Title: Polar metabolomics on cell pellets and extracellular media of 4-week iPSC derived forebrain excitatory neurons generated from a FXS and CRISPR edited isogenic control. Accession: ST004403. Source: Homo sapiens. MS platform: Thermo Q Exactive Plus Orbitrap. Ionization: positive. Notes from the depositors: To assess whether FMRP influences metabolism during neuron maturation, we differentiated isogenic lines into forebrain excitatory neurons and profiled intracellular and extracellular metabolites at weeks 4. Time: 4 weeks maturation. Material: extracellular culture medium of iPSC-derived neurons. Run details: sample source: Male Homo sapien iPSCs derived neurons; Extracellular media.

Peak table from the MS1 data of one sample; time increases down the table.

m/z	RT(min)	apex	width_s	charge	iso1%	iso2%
243.992	10.81	4.9e4	9	-	-	-
181.988	10.81	4.8e4	13	-	-	-
204.088	10.81	4.3e4	16	-	-	-
350.931	10.81	4.3e4	7	-	-	-
212.165	10.81	4.2e4	38	-	-	-
117.091	10.81	3.8e4	48	-	-	-
181.122	10.81	3.4e4	16	-	-	-
180.138	10.81	3.2e4	14	-	-	-
202.997	10.84	1.5e5	22	-	-	-
389.345	10.84	4.3e4	14	-	-	-
338.924	10.84	4.1e4	14	-	-	-
166.015	10.86	3.4e5	17	-	-	-
309.040	10.86	1.5e5	17	-	-	-
257.932	10.86	6.6e4	10	-	-	-
396.914	10.86	6.3e4	13	-	-	-
226.180	10.86	4.4e4	24	-	-	-
309.227	10.86	3.8e4	17	-	-	-
177.077	10.86	3.6e4	13	-	-	-
405.913	10.88	1.6e5	17	-	-	-
382.837	10.88	1.3e5	19	-	-	-
322.946	10.88	6.4e4	16	-	-	-
232.118	10.88	6.3e4	35	-	-	-
398.811	10.88	5.4e4	14	-	-	-
137.107	10.88	4.9e4	91	-	-	-
294.118	10.88	4.7e4	16	-	-	-
149.096	10.88	4.5e4	27	-	-	-
525.862	10.88	4.5e4	14	-	-	-
116.082	10.88	3.7e4	12	-	-	-
262.888	10.91	4.8e5	19	-	-	-
140.038	10.91	1.1e5	30	-	-	-
205.086	10.91	5.4e4	32	-	-	-
178.036	10.91	5.3e4	43	-	-	-
264.884	10.91	5.3e4	16	-	-	-
195.138	10.91	5.0e4	45	-	-	-
221.074	10.91	4.6e4	30	-	-	-
269.169	10.91	4.3e4	17	-	-	-
133.101	10.91	3.8e4	16	-	-	-
187.098	10.91	3.7e4	16	-	-	-
126.075	10.91	3.7e4	16	-	-	-
192.102	10.91	3.3e4	20	-	-	-
